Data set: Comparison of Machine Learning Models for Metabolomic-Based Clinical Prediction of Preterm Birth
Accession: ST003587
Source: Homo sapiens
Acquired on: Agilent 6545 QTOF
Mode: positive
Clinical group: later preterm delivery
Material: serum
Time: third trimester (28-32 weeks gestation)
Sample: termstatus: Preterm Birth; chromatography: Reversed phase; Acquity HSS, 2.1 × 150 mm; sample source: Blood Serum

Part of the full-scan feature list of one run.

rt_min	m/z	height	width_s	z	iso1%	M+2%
1.03	240.084	8.4e2	8	-	-	-
1.03	284.169	5.3e2	6	-	-	-
1.03	176.102	4.8e2	8	-	-	-
1.03	170.080	1.4e3	11	-	-	-
1.03	186.112	1.4e3	8	-	-	-
1.03	158.043	1.2e3	11	-	-	-
1.03	261.094	1.1e3	9	-	-	-
1.03	216.073	6.1e2	11	-	-	-
1.04	130.086	3.4e3	7	-	-	-
1.04	205.047	2.4e3	9	-	-	-
1.04	212.089	1.1e3	12	-	-	-
1.04	262.129	9.4e2	8	-	-	-
1.04	142.048	7.6e2	9	-	-	-
1.04	167.090	6.7e2	12	-	-	-
1.04	126.055	5.4e2	12	-	-	-
1.04	184.058	5.1e2	11	-	-	-
1.04	133.032	4.9e2	8	-	-	-
1.05	150.058	1.7e3	8	-	-	-
1.05	218.103	8.9e2	11	-	-	-
1.05	70.065	6.9e2	10	-	-	-
1.05	209.090	6.3e2	9	-	-	-
1.05	148.097	2.0e3	10	-	-	-
1.05	137.047	7.2e2	9	-	-	-
1.05	187.109	5.6e2	8	-	-	-
1.06	159.063	7.7e2	14	-	-	-
1.06	90.055	7.0e2	12	-	-	-
1.06	129.066	5.6e2	11	-	-	-
1.06	104.071	4.9e2	10	-	-	-
1.07	213.037	1.0e3	7	-	-	-
1.07	175.048	1.3e3	9	-	-	-
1.09	134.027	5.0e2	10	-	-	-
1.10	294.154	6.7e2	8	-	-	-
1.10	203.089	6.5e2	12	-	-	-
1.10	194.556	4.9e2	14	-	-	-
1.11	154.047	1.9e3	8	-	-	-
1.11	86.097	1.9e3	7	-	-	-
1.12	133.105	8.8e2	7	-	-	-
1.13	90.091	7.1e2	12	-	-	-
1.14	215.052	1.5e3	9	-	-	-
1.14	153.066	8.8e2	11	-	-	-
1.14	93.055	4.8e2	18	-	-	-
1.14	229.067	3.4e3	9	-	-	-
1.14	98.984	1.6e3	9	-	-	-
1.14	350.084	1.5e3	7	-	-	-
1.14	182.951	1.3e3	9	-	-	-
1.14	224.936	5.8e2	7	-	-	-
1.16	131.930	1.4e3	9	-	-	-
1.16	133.927	5.0e2	8	-	-	-
1.16	184.949	5.0e2	11	-	-	-
1.16	202.060	7.2e2	7	-	-	-
1.17	261.022	2.1e3	9	-	-	-
1.17	104.040	1.5e3	7	-	-	-
1.17	156.036	1.4e3	8	-	-	-
1.18	172.956	6.4e2	9	-	-	-
1.18	223.048	1.3e3	10	-	-	-
1.18	120.014	1.3e3	7	-	-	-
1.19	286.044	9.1e2	5	-	-	-
1.19	88.018	4.6e2	7	-	-	-
1.20	103.023	2.9e3	8	-	-	-
1.20	88.932	5.7e2	5	-	-	-
1.20	943.988	4.8e2	21	-	-	-
1.21	209.060	2.5e3	7	-	-	-
1.21	112.991	1.0e3	7	-	-	-
1.21	158.045	2.9e3	4	-	-	-
1.21	114.025	1.5e3	7	-	-	-
1.21	188.000	1.4e3	7	-	-	-
1.22	136.048	1.6e3	4	-	-	-
1.22	213.110	1.0e3	6	-	-	-
1.22	85.498	7.1e2	6	-	-	-
1.22	97.968	4.6e2	5	-	-	-
1.23	113.963	3.0e3	7	-	-	-
1.23	81.010	1.2e3	6	-	-	-
1.23	86.518	1.1e3	4	-	-	-
1.23	193.997	8.9e2	6	-	-	-
1.23	191.972	7.4e2	4	-	-	-
1.23	132.987	6.9e2	3	-	-	-
1.23	139.979	5.7e2	6	-	-	-
1.23	191.053	3.3e3	5	-	-	-
1.23	94.504	1.5e3	7	-	-	-
1.23	72.937	1.5e3	7	-	-	-
1.23	113.030	1.1e3	7	-	-	-
1.23	158.963	7.2e2	4	-	-	-
1.23	137.019	6.7e2	4	-	-	-
1.24	66.004	1.3e3	6	-	-	-
1.24	214.142	1.4e3	2	-	-	-
1.24	205.047	6.8e2	5	-	-	-
1.25	149.046	2.0e3	5	-	-	-
1.25	196.042	1.8e3	7	-	-	-
1.25	214.068	1.8e3	9	-	-	-
1.25	325.111	7.4e2	5	-	-	-
1.25	251.043	6.6e2	4	-	-	-
1.25	229.118	5.3e2	3	-	-	-
1.25	291.068	4.9e2	2	-	-	-
1.25	167.091	2.1e3	3	-	-	-
1.25	391.076	1.3e3	6	-	-	-
1.25	186.074	1.1e3	8	-	-	-
1.25	303.030	6.7e2	5	-	-	-
1.25	278.645	6.2e2	4	-	-	-
1.26	284.169	3.3e3	2	1	11	-
1.26	194.619	2.2e3	4	2	20	-
1.26	299.029	1.8e3	5	-	-	-
1.26	302.120	1.8e3	3	-	-	-
1.26	104.053	1.7e3	4	-	-	-
1.26	184.096	1.6e3	6	-	-	-
1.26	218.103	1.5e3	4	-	-	-
1.26	177.102	1.3e3	4	-	-	-
1.26	113.033	1.1e3	5	-	-	-
1.26	143.032	9.7e2	8	-	-	-
1.26	315.001	9.5e2	5	-	-	-
1.26	219.096	8.9e2	1	-	-	-
1.26	156.102	8.2e2	4	-	-	-
1.26	323.169	8.2e2	4	-	-	-
1.26	110.060	7.4e2	6	-	-	-
1.26	203.139	7.3e2	4	-	-	-
1.26	146.118	7.1e2	4	-	-	-
1.26	187.108	6.1e2	5	-	-	-
1.26	223.130	5.8e2	5	-	-	-
1.26	173.042	5.8e2	4	-	-	-
1.26	170.118	5.6e2	6	-	-	-
1.26	170.081	4.9e2	5	-	-	-
1.26	326.122	4.8e2	3	-	-	-
1.27	147.044	3.1e3	3	-	-	-
1.27	91.054	2.9e3	3	-	-	-
1.27	153.040	2.8e3	4	-	-	-
1.27	287.650	2.6e3	4	2	32	-
1.27	388.229	2.6e3	2	1	19	-
1.27	199.117	2.2e3	4	-	-	-
1.27	148.097	1.9e3	4	-	-	-
1.27	351.276	1.7e3	3	1	20	29
1.27	152.032	1.7e3	3	-	-	-
1.27	176.092	1.6e3	3	-	-	-
1.27	190.107	1.6e3	4	-	-	-
1.27	217.068	1.6e3	14	-	-	-
1.27	204.063	1.5e3	3	-	-	-
1.27	318.118	1.5e3	2	-	-	-
1.27	125.071	1.5e3	6	-	-	-
1.27	153.065	1.4e3	5	-	-	-
1.27	191.018	1.4e3	2	-	-	-
1.27	293.243	1.4e3	3	-	-	-
1.27	200.164	1.4e3	4	-	-	-
1.27	216.097	1.4e3	3	-	-	-
1.27	204.159	1.3e3	5	-	-	-
1.27	328.222	1.3e3	5	-	-	-
1.27	186.112	1.1e3	4	-	-	-
1.27	267.058	1.1e3	3	-	-	-
1.27	266.159	1.0e3	2	-	-	-
1.27	254.124	1.0e3	2	-	-	-
1.27	348.164	9.9e2	2	-	-	-
1.27	149.080	9.9e2	4	-	-	-
1.27	293.169	9.3e2	3	-	-	-
1.27	574.292	9.3e2	3	-	-	-
1.27	318.078	9.2e2	4	-	-	-
1.27	337.062	9.2e2	2	-	-	-
1.27	144.102	9.0e2	5	-	-	-
1.27	134.117	8.9e2	4	-	-	-
1.27	312.109	8.6e2	3	-	-	-
1.27	237.001	8.6e2	6	-	-	-
1.27	174.992	8.3e2	7	-	-	-
1.27	205.068	7.8e2	7	-	-	-
1.27	359.045	7.7e2	3	-	-	-
1.27	244.120	6.5e2	4	-	-	-
1.27	373.065	6.5e2	2	-	-	-
1.27	185.165	6.2e2	5	-	-	-
1.27	230.064	6.0e2	3	-	-	-
1.27	201.123	5.8e2	3	-	-	-
1.27	467.056	5.7e2	3	-	-	-
1.27	117.054	5.6e2	7	-	-	-
1.27	339.139	5.1e2	3	-	-	-
1.27	357.164	5.0e2	2	-	-	-
1.27	234.098	4.9e2	3	-	-	-
1.27	269.112	4.9e2	4	-	-	-
1.27	386.201	4.8e2	2	-	-	-
1.27	245.075	4.8e2	2	-	-	-
1.27	220.118	3.3e3	5	1	12	-
1.27	215.175	3.1e3	4	-	-	-
1.27	218.174	2.4e3	4	-	-	-
1.27	95.049	2.3e3	3	-	-	-
1.27	439.328	2.2e3	3	1	23	36
1.27	123.116	1.7e3	4	-	-	-
1.27	344.132	1.4e3	3	-	-	-
1.27	172.169	1.1e3	4	-	-	-
1.27	172.133	1.0e3	5	-	-	-
1.27	84.044	1.0e3	4	-	-	-
1.27	166.086	9.5e2	6	-	-	-
1.27	138.091	9.0e2	6	-	-	-
1.27	175.117	8.5e2	4	-	-	-
1.27	128.070	7.1e2	4	-	-	-
1.27	100.076	6.2e2	5	-	-	-
1.27	140.143	5.7e2	5	-	-	-
1.27	311.196	5.6e2	5	-	-	-
1.27	246.098	5.3e2	4	-	-	-
1.27	295.067	5.3e2	7	-	-	-
1.27	260.113	4.6e2	3	-	-	-
1.28	186.149	2.0e3	7	-	-	-
1.28	140.041	1.9e3	14	-	-	-
1.28	213.123	1.5e3	5	-	-	-
1.28	212.999	7.2e2	3	-	-	-
1.28	190.053	4.6e2	3	-	-	-
1.28	232.117	4.6e2	6	-	-	-
1.28	188.128	2.9e3	5	-	-	-
1.28	180.101	2.1e3	5	1	13	-
1.28	247.078	1.1e3	8	-	-	-
1.28	124.076	1.0e3	4	-	-	-
1.28	241.154	8.1e2	10	-	-	-
1.28	234.170	6.6e2	5	-	-	-
1.28	210.111	6.1e2	10	-	-	-
1.28	119.036	5.9e2	5	-	-	-
1.28	260.043	5.7e2	6	-	-	-
1.28	166.107	5.7e2	5	-	-	-
1.29	198.112	1.9e3	6	-	-	-
1.29	337.146	1.1e3	8	-	-	-
1.29	176.550	8.8e2	7	-	-	-
1.29	89.070	6.9e2	5	-	-	-
1.29	124.086	6.2e2	5	-	-	-
1.29	116.106	5.8e2	5	-	-	-
1.29	196.096	5.3e2	7	-	-	-
1.29	219.084	7.9e2	6	-	-	-
1.29	235.998	7.7e2	7	-	-	-
1.29	184.058	6.2e2	7	-	-	-
1.29	162.017	6.2e2	7	-	-	-
1.29	139.075	5.5e2	7	-	-	-
1.30	221.033	3.0e3	7	-	-	-
1.30	276.143	2.6e3	6	1	14	-
1.30	150.018	2.1e3	7	-	-	-
1.30	172.040	6.7e2	7	-	-	-
1.30	209.089	6.6e2	8	-	-	-
1.30	333.046	4.7e2	8	-	-	-
1.31	111.020	5.5e2	8	-	-	-
1.32	313.080	1.7e3	9	-	-	-
1.32	337.041	1.3e3	11	-	-	-
1.32	170.012	4.9e2	6	-	-	-
1.32	174.014	4.9e2	5	-	-	-
1.33	244.994	1.2e3	13	-	-	-
1.33	175.109	8.7e2	6	-	-	-
1.33	124.076	6.2e2	2	-	-	-
1.33	305.120	5.0e2	9	-	-	-
1.34	233.099	9.1e2	9	-	-	-
1.34	174.081	4.9e2	8	-	-	-
1.35	159.063	1.1e3	10	-	-	-
1.35	261.094	2.0e3	8	-	-	-
1.36	120.014	5.1e2	14	-	-	-
1.37	200.090	9.0e2	10	-	-	-
1.37	269.185	7.3e2	9	-	-	-
1.38	154.047	2.8e3	8	-	-	-
1.38	215.069	1.2e3	7	-	-	-
1.38	157.142	1.1e3	10	-	-	-
1.38	262.096	7.6e2	7	-	-	-
1.38	216.030	1.6e3	5	-	-	-
1.38	94.018	7.5e2	14	-	-	-
1.38	354.143	5.9e2	5	-	-	-
1.39	154.084	1.0e3	6	-	-	-
1.39	157.029	5.0e2	4	-	-	-
1.40	259.025	1.0e3	14	-	-	-
1.40	286.044	5.8e2	14	-	-	-
1.40	174.019	4.6e2	5	-	-	-
1.40	115.076	6.1e2	7	-	-	-
1.41	269.054	3.2e3	15	-	-	-
1.41	85.498	5.9e2	46	-	-	-
1.42	221.064	5.8e2	8	-	-	-
1.42	233.033	5.2e2	14	-	-	-
1.43	217.104	2.4e3	7	-	-	-
1.44	291.167	6.2e2	7	-	-	-
1.44	161.046	5.5e2	3	-	-	-
1.45	239.020	5.8e2	8	-	-	-
1.46	158.051	1.2e3	6	-	-	-
1.46	158.964	3.2e3	13	-	-	-
1.46	188.000	1.7e3	15	-	-	-
1.46	277.220	6.6e2	16	-	-	-
1.46	213.111	5.2e2	8	-	-	-
1.46	186.957	5.0e2	9	-	-	-
1.47	117.055	2.2e3	5	-	-	-
1.47	219.018	1.6e3	6	-	-	-
1.47	112.991	1.0e3	16	-	-	-
1.47	133.535	9.1e2	5	-	-	-
1.48	199.058	2.4e3	14	1	20	-
1.48	152.070	2.4e3	18	-	-	-
1.48	311.065	1.2e3	5	-	-	-
1.48	223.048	9.2e2	8	-	-	-
1.48	107.523	5.0e2	6	-	-	-
1.49	86.518	2.0e3	13	-	-	-
1.49	179.058	5.6e2	5	-	-	-
1.49	280.023	5.3e2	6	-	-	-
1.49	185.079	4.8e2	10	-	-	-
1.49	350.084	2.9e3	19	1	18	-
1.49	131.002	1.9e3	18	-	-	-
1.49	131.930	6.1e2	15	-	-	-
1.49	224.128	5.1e2	7	-	-	-
1.49	162.998	5.0e2	5	-	-	-
1.50	211.069	1.2e3	6	-	-	-
1.50	94.504	1.1e3	15	-	-	-
1.50	175.060	5.0e2	4	-	-	-
1.50	228.084	2.0e3	6	-	-	-
1.50	226.068	5.9e2	7	-	-	-
1.51	154.046	2.6e3	6	-	-	-
1.51	186.149	7.3e2	6	-	-	-
1.51	328.102	4.7e2	20	-	-	-
1.51	215.053	3.2e3	7	-	-	-
1.51	215.089	1.6e3	7	-	-	-
1.51	249.027	7.0e2	6	-	-	-
1.52	272.056	4.7e2	5	-	-	-
1.53	176.030	6.7e2	5	-	-	-
1.53	213.123	5.3e2	9	-	-	-
1.53	196.096	5.0e2	9	-	-	-
1.54	229.067	1.7e3	26	-	-	-
1.54	191.023	7.8e2	6	-	-	-
1.54	250.105	6.9e2	4	-	-	-
1.55	291.069	2.7e3	6	1	15	-
1.56	316.136	2.4e3	7	-	-	-
1.56	154.084	2.1e3	5	-	-	-
1.56	459.196	1.5e3	5	-	-	-
1.56	285.178	6.2e2	4	-	-	-
1.56	327.096	1.2e3	6	-	-	-
1.56	393.190	8.1e2	4	-	-	-
1.56	366.143	7.2e2	7	-	-	-
1.56	282.190	4.9e2	5	-	-	-
1.57	354.143	6.9e2	7	-	-	-
1.57	232.026	6.4e2	7	-	-	-
1.58	163.048	7.2e2	8	-	-	-
1.59	217.155	6.0e2	4	-	-	-
1.59	109.076	5.7e2	6	-	-	-
1.59	155.082	2.3e3	5	-	-	-
1.60	365.141	1.3e3	8	-	-	-
1.61	128.071	1.4e3	8	-	-	-
1.61	447.105	1.0e3	7	-	-	-
1.61	258.095	4.6e2	5	-	-	-
1.62	98.060	2.3e3	6	-	-	-
1.62	232.129	1.4e3	6	-	-	-
1.62	190.107	1.1e3	6	-	-	-
1.63	138.052	2.3e3	7	-	-	-
1.64	136.040	5.1e2	6	-	-	-
1.64	242.099	5.4e2	15	-	-	-
1.64	114.025	5.3e2	29	-	-	-
1.66	182.079	3.5e3	6	1	10	-
1.66	289.150	1.7e3	6	-	-	-
1.67	251.136	1.0e3	6	-	-	-
1.67	191.972	7.9e2	56	-	-	-
1.67	241.068	4.6e2	13	-	-	-
1.69	247.105	8.3e2	12	-	-	-
1.70	88.075	7.4e2	6	-	-	-
1.71	225.122	6.1e2	12	-	-	-
1.72	246.206	1.2e3	7	-	-	-
1.72	146.118	7.0e2	5	-	-	-
1.72	102.001	6.8e2	5	-	-	-
1.72	204.123	9.2e2	7	-	-	-
1.73	200.128	5.2e2	6	-	-	-
1.74	229.087	9.4e2	6	-	-	-
1.74	165.063	8.5e2	8	-	-	-
1.74	96.044	4.8e2	5	-	-	-
1.75	175.059	2.5e3	4	1	10	-
1.75	162.036	1.8e3	6	-	-	-
1.75	116.013	5.9e2	5	-	-	-
1.76	198.149	1.6e3	4	-	-	-
1.76	237.035	1.3e3	6	-	-	-
1.76	323.064	8.1e2	5	-	-	-
1.77	72.937	1.5e3	108	-	-	-
1.77	284.110	5.9e2	15	-	-	-
1.77	166.048	9.0e2	7	-	-	-
1.77	109.023	4.9e2	4	-	-	-
1.78	188.128	7.5e2	8	-	-	-
1.79	155.068	2.1e3	6	-	-	-
1.79	133.052	1.1e3	5	-	-	-
1.79	179.079	1.0e3	9	-	-	-
1.80	169.059	8.8e2	6	-	-	-
1.80	124.991	7.8e2	6	-	-	-
1.81	193.997	1.2e3	56	-	-	-
1.81	206.042	9.9e2	7	-	-	-
1.82	184.060	1.3e3	6	-	-	-
1.82	169.056	1.1e3	4	-	-	-
1.82	147.052	6.0e2	10	-	-	-
1.82	201.074	9.7e2	11	-	-	-
1.83	175.083	8.9e2	7	-	-	-
1.83	235.048	2.7e3	9	-	-	-
1.84	95.026	8.3e2	7	-	-	-
1.85	151.096	1.4e3	7	-	-	-
1.85	227.052	6.7e2	10	-	-	-
1.86	97.969	6.9e2	86	-	-	-
1.87	86.518	2.1e3	54	-	-	-
1.87	247.114	6.1e2	6	-	-	-
1.88	314.120	7.1e2	12	-	-	-
1.88	143.068	2.3e3	7	-	-	-
1.88	217.098	7.7e2	14	-	-	-
1.89	187.058	1.7e3	7	-	-	-
1.89	66.004	1.7e3	51	-	-	-
1.89	137.998	5.3e2	6	-	-	-
1.89	170.080	4.6e2	6	-	-	-
1.90	235.035	1.7e3	4	-	-	-
1.90	259.078	1.3e3	7	-	-	-
1.90	275.110	1.2e3	9	-	-	-
1.90	119.090	6.7e2	10	-	-	-
1.91	215.139	4.8e2	6	-	-	-
1.91	293.147	2.9e3	6	-	-	-
1.91	210.074	2.4e3	6	-	-	-
1.91	116.017	1.2e3	7	-	-	-
1.91	98.984	5.3e2	55	-	-	-
1.92	149.037	6.0e2	7	-	-	-
1.92	291.167	5.5e2	7	-	-	-
1.92	171.020	2.7e3	7	-	-	-
1.92	196.095	2.5e3	7	1	13	-
1.92	90.091	1.3e3	10	-	-	-
1.92	157.047	1.1e3	6	-	-	-
